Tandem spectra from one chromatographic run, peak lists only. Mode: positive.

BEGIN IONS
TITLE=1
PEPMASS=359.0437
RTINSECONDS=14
96.9173 13
104.9887 23
112.8970 25
146.0173 19
172.9946 13
177.0258 14
178.0593 13
189.0606 16
191.0391 29
199.9917 123
204.0249 89
222.8844 15
226.0061 20
237.0276 13
240.9723 32
244.8739 12
255.0338 64
257.0486 45
258.0049 12
269.0494 326
270.0513 15
273.0454 12
287.0625 68
301.0390 135
313.0436 14
315.0594 39
341.0405 13
359.0440 999
END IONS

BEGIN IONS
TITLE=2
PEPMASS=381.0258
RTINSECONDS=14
80.9458 63
82.9429 29
180.0008 28
185.9702 20
191.0432 27
196.8579 26
199.9885 112
200.0395 38
203.0545 916
204.0584 23
214.8942 61
221.0651 29
229.0340 23
255.0291 44
273.0346 21
276.8969 23
309.0421 66
310.0069 32
321.9507 31
323.0236 57
324.0243 24
337.0449 25
340.9137 28
353.0306 21
360.8303 34
381.0280 999
END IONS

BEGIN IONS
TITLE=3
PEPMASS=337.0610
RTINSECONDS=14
80.9450 20
82.9395 30
90.9730 26
98.9198 33
132.0024 37
138.0542 22
140.9026 21
154.8797 19
158.9217 24
161.0377 21
164.0290 25
172.9794 19
175.0409 40
189.0622 37
203.0793 54
204.0262 164
217.0561 39
219.0289 27
221.0904 72
233.0498 38
247.0611 20
247.0829 26
249.0595 20
270.8570 19
277.0449 20
279.0601 160
291.0426 40
337.0631 999
END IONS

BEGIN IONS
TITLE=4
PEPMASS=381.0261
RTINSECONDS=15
80.9469 44
136.0484 29
138.9076 32
140.0424 24
160.0340 22
164.9292 38
198.8630 24
199.9925 119
203.0535 999
204.0547 38
206.8938 24
214.8957 42
215.0776 22
217.9985 37
221.0624 50
232.9023 35
243.0756 22
246.8963 25
255.0351 121
262.0830 25
263.0021 31
266.8574 32
293.0143 42
301.0815 24
322.9649 23
323.0242 34
337.0372 44
381.0231 769
END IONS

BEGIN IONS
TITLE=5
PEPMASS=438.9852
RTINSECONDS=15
80.9473 105
82.9435 22
152.0322 21
160.0369 29
160.0570 22
199.9958 32
200.8654 50
203.0594 27
207.0033 22
208.8920 22
222.8832 43
258.9837 60
261.0153 92
261.0482 42
295.0638 24
300.8969 22
304.1058 22
337.0248 22
338.0585 24
353.0303 29
358.9923 28
381.0193 264
382.0225 47
390.9879 33
396.9939 98
397.0307 22
403.0073 999
404.0107 130
END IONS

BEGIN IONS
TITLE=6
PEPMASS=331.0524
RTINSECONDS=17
110.0687 17
124.0053 28
125.0694 17
125.1070 21
150.9809 21
154.0186 24
164.0190 18
172.0358 18
181.0291 16
181.0613 39
183.0433 21
198.0045 19
201.0711 16
207.0413 58
210.1036 18
225.0550 38
226.0618 16
243.0647 59
251.0380 21
261.0804 32
269.0469 69
270.0432 25
271.0205 22
287.0558 169
288.1624 70
305.0641 121
306.0643 25
331.0547 999
END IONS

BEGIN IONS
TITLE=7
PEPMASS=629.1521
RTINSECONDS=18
315.0806 157
337.0622 999
338.0648 107
339.0649 26
629.1537 93
END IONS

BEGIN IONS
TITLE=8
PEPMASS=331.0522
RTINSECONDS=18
124.0063 41
132.0678 24
142.0138 40
162.0498 23
164.0223 24
167.9981 29
176.0407 24
183.0468 66
199.0414 25
199.0719 30
203.0549 75
205.0887 28
211.0701 43
211.1014 24
217.0874 38
225.0512 97
231.0631 72
243.0655 66
251.0312 80
261.0757 37
267.3176 28
269.0456 115
287.0554 172
288.0549 24
305.0664 168
306.0666 37
307.0675 28
331.0530 999
END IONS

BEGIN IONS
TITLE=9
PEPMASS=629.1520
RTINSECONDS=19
204.0260 28
315.0806 127
337.0622 999
338.0655 138
339.0663 28
629.1495 67
END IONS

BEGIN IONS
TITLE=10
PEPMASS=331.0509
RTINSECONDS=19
132.0778 26
160.0560 36
170.0107 23
176.0233 25
181.0655 30
183.0456 33
194.0108 21
203.0499 33
207.0439 26
212.0641 20
217.0906 25
225.0574 100
229.0528 26
241.1666 23
243.0651 116
247.0647 21
251.0358 30
261.0762 26
269.0331 32
278.0255 20
279.0779 25
287.0540 229
288.0568 50
288.1552 35
305.0632 238
306.0701 36
308.1050 20
331.0533 999
END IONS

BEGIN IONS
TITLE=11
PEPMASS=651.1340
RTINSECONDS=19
204.0283 21
269.0463 40
315.0807 999
316.0822 79
317.0875 20
337.0636 53
357.0201 22
359.0446 688
360.0447 72
403.0084 22
651.1317 287
END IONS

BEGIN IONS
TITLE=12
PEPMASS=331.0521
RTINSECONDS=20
118.9903 24
125.1070 49
147.0278 33
150.0548 46
169.0387 27
170.0083 25
174.0415 30
181.0638 36
183.0511 22
198.0113 43
201.0525 30
203.0546 52
207.0473 43
211.1061 29
225.0570 85
231.0701 22
233.0394 28
243.0668 191
244.0638 43
261.0761 24
269.0471 58
287.0551 247
297.0128 21
305.0688 148
306.0774 25
317.0322 22
323.0741 25
331.0516 999
END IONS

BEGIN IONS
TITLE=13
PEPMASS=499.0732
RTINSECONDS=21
110.0271 62
119.0477 43
156.0328 34
162.0504 37
165.0605 50
169.0341 44
169.0510 34
181.0610 65
225.0525 75
230.9821 41
243.0714 39
269.0453 54
287.0565 247
287.1177 36
288.0627 78
289.0598 37
305.0739 88
323.0503 48
323.1128 42
327.0040 39
330.9851 46
331.0463 999
333.0525 79
349.0523 175
351.0388 76
367.1602 40
375.0126 74
393.0326 42
END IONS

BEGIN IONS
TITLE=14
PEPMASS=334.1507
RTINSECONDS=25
132.0034 241
143.0286 207
146.0183 190
149.0158 655
153.9997 276
154.0513 517
154.0880 215
155.0865 267
156.1124 164
188.0618 241
203.0533 999
203.0779 336
204.0224 551
204.0646 818
205.0594 896
206.0654 560
214.0493 577
217.0518 215
233.0536 233
263.0798 258
293.0616 293
309.0494 293
317.0503 215
317.0799 207
318.0774 233
332.0430 456
END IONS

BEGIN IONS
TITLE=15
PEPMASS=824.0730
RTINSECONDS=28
174.1558 45
201.0342 65
203.0531 116
241.2923 43
315.0825 223
390.9803 55
429.0117 75
536.8730 49
543.0426 43
554.9117 59
589.9620 65
616.0173 39
622.0812 47
642.0694 63
642.9147 81
643.0129 41
643.8692 49
644.0123 999
645.0043 231
646.1253 55
646.8862 41
655.0573 39
661.1539 65
663.4622 140
721.0114 43
747.0052 53
791.9736 41
803.0029 39
END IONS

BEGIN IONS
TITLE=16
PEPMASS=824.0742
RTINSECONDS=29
203.0562 330
277.1446 85
294.1069 68
315.0840 134
415.8516 74
422.8602 60
462.8046 65
468.9018 98
486.0065 63
500.9784 134
521.9959 71
538.9231 76
542.0831 71
571.8752 65
622.0151 68
644.0117 999
645.0186 109
661.0769 82
668.0726 106
676.0576 109
679.1140 68
718.5331 71
722.0020 101
722.7020 63
722.9930 87
737.5283 63
766.1497 93
770.7087 68
END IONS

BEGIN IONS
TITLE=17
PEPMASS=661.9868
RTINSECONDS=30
176.0642 112
204.0710 163
276.1427 57
315.0793 354
331.9582 65
353.0340 95
368.9847 63
375.0017 98
402.9968 79
430.0555 57
434.0981 52
446.1027 54
457.1019 101
468.9243 57
500.9670 114
521.9750 82
531.0054 82
532.7855 73
541.9456 101
551.9052 76
566.7725 60
614.0351 76
621.9689 147
622.0206 215
645.5668 49
658.9801 117
659.9887 999
661.9819 286
END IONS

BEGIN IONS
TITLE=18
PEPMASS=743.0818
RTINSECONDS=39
96.9686 27
122.0574 109
210.0516 31
332.1237 63
350.1191 46
390.9746 33
412.1176 27
478.8676 46
478.9608 39
493.9698 23
542.0491 40
570.9909 29
578.1792 59
603.0211 40
622.0280 47
644.0095 999
645.0123 130
645.1227 46
646.0254 80
659.8152 31
674.1064 44
685.0172 39
END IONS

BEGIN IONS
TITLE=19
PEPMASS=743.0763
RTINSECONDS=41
122.0572 148
210.0499 121
342.0282 29
347.0924 51
358.9026 39
397.0187 60
428.9158 56
470.9004 44
488.9514 48
516.9471 41
529.8265 36
567.0364 53
596.0289 48
601.0303 36
614.0106 53
617.8904 33
631.4728 36
634.4998 44
636.2585 32
643.9081 36
644.0125 999
645.0080 203
646.0002 42
649.7532 27
705.9561 42
706.1021 36
708.9973 42
722.8456 30
END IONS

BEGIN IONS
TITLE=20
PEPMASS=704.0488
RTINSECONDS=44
361.0201 51
478.8233 40
528.2240 36
540.0188 78
576.0266 82
579.1431 60
589.0491 82
602.0146 36
604.9930 98
622.0276 40
643.9438 73
644.0090 999
644.8399 93
645.0226 111
660.8937 71
660.9794 73
662.9772 51
685.9772 71
END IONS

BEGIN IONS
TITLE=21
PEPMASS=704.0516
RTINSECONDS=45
84.0774 86
164.9238 53
312.9004 56
359.9927 49
362.8734 47
412.9562 40
456.0139 100
477.8666 39
506.9889 37
563.8983 49
584.7690 77
602.0537 47
609.9168 40
644.0129 999
644.1084 47
644.1653 33
645.0084 312
662.0254 40
662.9155 53
675.2188 30
685.9727 37
END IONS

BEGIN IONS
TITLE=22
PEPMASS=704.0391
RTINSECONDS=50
84.0790 47
101.0285 37
390.0163 34
564.8536 41
568.8697 36
618.8016 41
632.7986 30
639.9601 37
644.0079 999
644.8784 31
645.0224 204
END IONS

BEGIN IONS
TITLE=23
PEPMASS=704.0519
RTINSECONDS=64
149.0209 62
238.9522 28
256.9026 25
344.9443 24
400.0346 31
444.9893 33
472.0365 39
481.8791 25
484.0052 25
496.9016 25
546.3400 62
577.9692 28
582.9624 33
602.1213 52
644.0104 999
644.9354 28
645.0068 189
645.9966 29
648.6807 38
END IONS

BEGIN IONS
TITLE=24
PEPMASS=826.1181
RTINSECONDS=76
84.0375 35
147.0631 31
188.0726 155
189.0838 79
204.0761 27
205.1004 205
206.0997 59
396.0034 32
431.9863 36
475.9965 65
478.9813 44
586.0063 28
620.8976 33
621.3524 28
622.0285 999
623.0298 190
623.1450 22
624.0549 38
625.0450 39
626.2560 28
644.0103 42
702.9553 25
704.1689 40
710.9019 32
736.3871 25
747.0455 37
758.7643 25
778.0360 24
END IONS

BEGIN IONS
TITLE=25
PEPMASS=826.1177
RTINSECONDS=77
117.0593 24
146.0585 43
188.0731 108
205.0976 148
206.1019 65
249.0616 32
254.9342 38
290.9214 21
478.9936 22
556.6342 30
621.3596 21
622.0296 999
623.0386 156
624.0341 45
643.9952 44
690.4620 30
END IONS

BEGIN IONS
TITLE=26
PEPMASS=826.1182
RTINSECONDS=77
175.0400 20
188.0687 137
205.0992 180
206.1008 82
243.9436 28
249.0620 44
290.9827 22
316.9557 28
329.9563 21
348.2508 24
391.9805 21
418.0829 20
477.9884 39
508.1195 22
539.9896 64
543.1744 23
599.9893 24
621.9523 30
622.0303 999
623.0348 153
644.0287 28
747.0288 26
782.9879 24
END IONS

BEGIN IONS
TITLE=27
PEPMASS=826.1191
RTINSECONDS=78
188.0714 218
189.0752 63
205.0975 333
206.1043 23
209.0703 24
249.0654 25
540.0073 20
622.0305 999
623.0300 163
624.0396 21
636.1255 23
END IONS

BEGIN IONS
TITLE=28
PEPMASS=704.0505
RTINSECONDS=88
80.9428 43
82.9432 30
96.0020 39
123.9975 38
186.2124 26
203.9866 33
226.9500 30
230.9524 26
249.0477 33
360.9753 22
455.9768 34
503.0030 22
622.0212 45
623.1016 29
629.0877 21
643.3531 31
643.8789 37
644.0105 999
645.0215 128
645.9993 37
646.0633 37
664.3981 43
END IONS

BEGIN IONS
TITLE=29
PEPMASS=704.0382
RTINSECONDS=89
188.0414 25
249.0654 75
257.9807 30
517.0120 60
522.0577 46
528.0057 51
529.0469 26
531.1046 54
589.9171 33
599.0683 51
612.8024 54
614.9431 44
633.6249 22
643.8751 32
643.9260 53
644.0096 999
644.9301 29
645.0059 123
647.8591 37
670.1118 22
END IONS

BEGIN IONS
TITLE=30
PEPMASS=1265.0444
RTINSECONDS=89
129.0482 93
175.0346 122
467.9775 85
611.8589 51
642.1168 68
644.0142 999
644.9973 113
874.8926 57
880.0919 85
1000.0274 57
1015.9240 62
1026.9127 62
1114.0232 71
1120.1387 48
1142.2534 62
1181.8433 105
1183.6838 57
1226.6783 93
1248.9033 105
1261.0363 62
END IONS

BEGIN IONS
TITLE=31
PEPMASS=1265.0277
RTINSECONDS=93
135.0056 103
148.1245 62
587.7712 48
644.0097 999
645.0213 155
645.9801 64
646.0191 36
865.9459 68
895.7706 101
912.8595 54
981.7273 40
1011.8387 60
1099.1384 42
1107.1938 58
1139.9338 32
1152.7788 34
1160.0814 32
1186.6949 83
1204.0195 40
1242.9019 70
END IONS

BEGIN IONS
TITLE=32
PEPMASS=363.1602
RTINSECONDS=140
163.0077 55
251.1260 60
291.0888 82
298.9041 55
305.1545 128
361.1315 53
361.2356 77
363.1624 999
END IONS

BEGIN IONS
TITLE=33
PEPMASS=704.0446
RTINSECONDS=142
149.0200 89
243.0953 91
285.0002 81
318.0211 76
328.9529 99
351.0074 58
370.1730 116
418.8733 63
449.8984 56
518.0976 51
529.9744 63
540.0071 78
550.8529 51
592.7294 43
616.8119 53
622.7443 51
643.8281 94
643.9226 58
644.0101 999
645.0139 192
646.0408 116
652.0096 68
670.0012 63
685.9955 99
END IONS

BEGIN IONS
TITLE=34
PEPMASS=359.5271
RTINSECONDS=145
86.0579 260
112.0878 84
120.0793 999
121.0834 132
140.0828 78
175.1216 185
179.1108 93
184.0358 109
193.1436 125
205.0996 101
209.1338 89
210.1226 424
211.1329 97
217.1368 122
221.1372 78
245.1290 145
254.1610 206
279.0776 101
290.1548 127
307.1587 80
315.6743 88
320.6651 127
322.1895 390
327.1693 80
329.6691 93
353.8557 245
354.1950 80
355.1950 119
END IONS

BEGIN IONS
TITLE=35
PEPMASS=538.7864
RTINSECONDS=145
159.0954 111
171.0782 104
175.1188 119
201.0981 106
206.1188 67
219.1051 72
245.0736 65
282.9713 75
301.0605 109
303.0080 98
342.0886 127
343.0621 98
369.6805 127
406.9105 104
422.4782 101
431.4115 75
434.0193 83
443.0293 67
444.0412 83
481.7635 98
509.2637 106
523.7727 91
530.2668 78
530.7126 78
536.1153 114
536.6271 80
536.9572 101
538.7856 999
END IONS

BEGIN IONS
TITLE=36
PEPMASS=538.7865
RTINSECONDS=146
130.0981 95
175.1237 125
206.1235 70
301.1138 55
318.0770 98
334.8513 64
342.0782 171
343.0707 82
344.9236 95
376.1671 98
412.9062 107
435.0745 101
435.1145 122
436.0656 95
456.2390 52
479.2485 110
481.0431 92
526.4909 147
531.7764 70
532.0090 119
537.0727 61
537.2791 122
538.7850 999
END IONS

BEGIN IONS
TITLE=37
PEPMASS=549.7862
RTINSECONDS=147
110.0695 161
111.0714 19
130.0691 16
138.0666 38
159.0919 45
169.0809 29
175.1180 74
183.1137 25
186.8610 17
199.0727 34
235.0493 18
244.1112 20
271.1763 21
296.1517 129
297.1596 62
306.1257 17
316.1278 18
324.1442 96
325.1394 19
340.1305 27
357.1408 22
394.2296 24
435.1726 18
441.0284 18
452.9922 28
456.1789 18
543.2224 18
549.7878 999
END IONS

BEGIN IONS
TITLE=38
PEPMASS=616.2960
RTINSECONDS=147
88.0179 273
159.0765 398
166.9517 304
167.9377 453
168.0045 281
210.9201 265
228.9735 328
245.9362 367
269.9391 320
274.1004 336
287.9419 312
290.9239 273
292.9248 281
346.0931 258
347.1114 281
351.9554 304
352.9402 273
353.9520 265
364.9392 382
378.7122 281
413.9759 804
442.2234 382
477.9907 297
501.2639 304
540.0067 999
558.0288 539
558.9658 258
560.7335 297
END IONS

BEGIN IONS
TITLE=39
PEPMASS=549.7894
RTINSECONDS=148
83.0592 15
110.0704 149
111.0717 30
132.0795 14
138.0647 26
159.0941 54
160.0971 18
165.0744 29
175.1196 17
216.0926 12
227.1750 16
285.1411 12
296.1512 85
297.1566 31
306.1283 12
316.1284 26
317.1345 14
324.1446 62
325.1465 27
348.1544 16
387.4707 14
442.2294 13
464.2494 18
472.7545 13
473.2573 15
488.2414 20
528.2682 14
549.7894 999
END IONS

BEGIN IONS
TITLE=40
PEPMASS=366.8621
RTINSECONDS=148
86.0937 504
110.0706 435
130.0610 126
144.9940 123
158.0897 133
170.0595 120
173.1304 933
175.1199 999
190.1020 136
192.0849 202
195.0835 159
213.0969 143
214.0829 143
227.1800 129
248.1115 123
254.1770 133
271.1787 289
288.2027 707
289.1978 133
296.1490 418
297.1531 126
306.1206 166
307.1187 126
314.6601 120
324.1481 408
327.1912 163
340.2424 136
345.0000 123
END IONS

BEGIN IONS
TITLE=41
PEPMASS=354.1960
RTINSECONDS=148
112.0863 168
116.0695 121
120.0796 999
121.0796 99
122.0881 92
130.0979 65
157.0964 110
158.0932 100
158.9664 72
175.1192 292
176.1153 75
190.0957 198
194.1266 110
195.1129 75
209.1376 79
217.1365 88
221.0240 71
224.1414 182
237.1372 78
245.1293 97
254.1591 184
255.1670 72
293.0107 271
305.1559 128
322.1857 387
348.1924 232
348.8637 67
351.2115 90
END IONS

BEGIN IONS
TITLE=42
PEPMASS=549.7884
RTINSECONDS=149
110.0697 92
138.0638 25
155.1090 28
158.0948 50
159.0904 125
166.0535 25
173.8927 24
175.1176 29
223.1290 25
245.0832 30
247.0660 24
279.1302 22
296.1502 85
306.1214 51
308.9751 31
315.0014 28
315.9979 23
319.1896 22
324.1384 55
339.1308 42
340.1359 36
426.1860 27
453.2750 25
467.7321 25
506.2765 31
523.1785 25
541.7873 39
549.7889 999
END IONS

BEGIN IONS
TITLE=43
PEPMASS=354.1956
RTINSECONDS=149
112.0857 163
120.0803 999
157.0957 249
158.0930 150
162.1178 82
175.1191 391
176.1147 152
185.1020 87
194.9969 101
195.1119 292
209.1412 138
210.1250 780
211.1239 84
211.1494 76
245.1275 97
254.1560 336
262.1559 124
292.1318 107
305.1512 107
307.0716 76
321.6742 89
322.1893 315
323.1901 107
339.1173 84
347.1974 89
348.0337 101
348.1907 173
351.2052 103
END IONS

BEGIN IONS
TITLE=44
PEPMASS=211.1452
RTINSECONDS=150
86.0944 101
94.0604 138
119.0632 108
124.0803 169
136.9076 86
165.0343 120
167.1566 98
183.1543 83
195.1000 98
206.0369 98
211.1451 999
END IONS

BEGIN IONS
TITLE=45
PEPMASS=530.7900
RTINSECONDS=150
117.1034 108
126.0579 103
157.1072 88
158.0968 82
175.1194 82
199.0718 76
220.1340 79
231.0815 103
243.0291 114
245.1292 108
260.9302 82
261.1096 97
302.1335 141
336.9462 103
340.8894 94
340.9737 94
362.2294 79
367.0119 79
386.0372 91
419.2380 149
447.9693 126
452.2072 94
471.0498 97
479.0873 141
488.2474 120
522.2828 114
522.7676 94
530.7906 999
END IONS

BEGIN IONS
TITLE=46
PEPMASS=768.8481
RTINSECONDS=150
145.0436 90
145.0664 90
201.1243 90
256.0910 136
284.0848 87
301.1197 85
312.1829 85
313.1203 189
314.1905 87
346.0190 82
394.2189 87
396.2149 85
445.2531 260
458.1747 92
460.1638 119
543.1628 85
574.2950 109
632.2189 104
634.2902 143
644.0276 126
645.3346 119
646.3462 99
674.3157 107
705.9811 109
749.1218 133
759.4195 109
759.8499 102
768.8493 999
END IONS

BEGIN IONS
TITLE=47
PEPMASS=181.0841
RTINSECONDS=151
97.9648 94
131.9792 80
141.9561 114
159.9745 191
181.0826 999
END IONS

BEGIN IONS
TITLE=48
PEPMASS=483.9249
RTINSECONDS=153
86.0943 173
122.0201 80
132.1014 111
142.1256 93
160.0642 75
233.0128 67
246.1920 114
259.1034 109
273.1172 83
286.1805 96
296.1537 111
301.1397 57
316.1251 106
376.7775 80
395.2167 75
415.1914 83
425.0334 72
426.0768 80
441.2806 101
460.2526 98
462.9736 70
463.1686 72
466.7478 67
481.2604 999
481.3885 78
481.5853 83
482.2416 96
482.2739 411
END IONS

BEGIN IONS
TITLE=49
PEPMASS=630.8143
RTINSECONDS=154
147.0390 91
175.0336 126
202.1041 95
236.1043 175
254.1115 156
321.1689 91
382.9975 93
464.9153 109
531.1893 98
549.7986 163
550.2993 116
550.7951 98
561.7878 219
562.2881 326
570.7983 831
571.3002 596
571.7971 291
572.3015 268
588.7811 149
589.2930 100
590.5590 105
604.2911 95
612.8066 289
613.2995 184
621.7975 235
622.3103 189
622.8016 140
630.8168 999
END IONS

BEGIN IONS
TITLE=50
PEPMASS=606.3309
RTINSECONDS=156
149.0199 152
166.0596 169
201.1195 100
234.1221 89
235.1308 100
251.1469 196
270.9209 89
278.1461 97
286.9967 105
300.0234 86
304.1117 89
305.0887 94
307.0163 89
309.1271 94
341.0800 91
341.1840 86
435.0909 102
440.0219 141
441.2463 89
455.7577 152
459.4264 89
470.7057 91
500.2244 119
549.7899 127
568.9839 94
577.7129 116
579.9841 91
606.3314 999
END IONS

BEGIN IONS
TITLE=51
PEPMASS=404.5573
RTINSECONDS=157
84.9587 267
86.0949 509
102.0521 205
131.0749 217
141.0680 230
166.0589 236
173.1256 509
175.1183 341
202.1177 205
223.1585 596
234.1230 360
236.1371 211
251.1550 534
270.1857 217
288.1250 348
288.2059 999
296.1525 273
296.9609 242
304.1496 310
318.1524 335
327.1664 205
327.6558 230
354.1600 223
365.4394 217
370.1609 217
398.8869 261
401.2870 943
402.2718 248
END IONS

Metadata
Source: Homo sapiens
Mass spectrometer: maXis
Title: DrugMetabolism
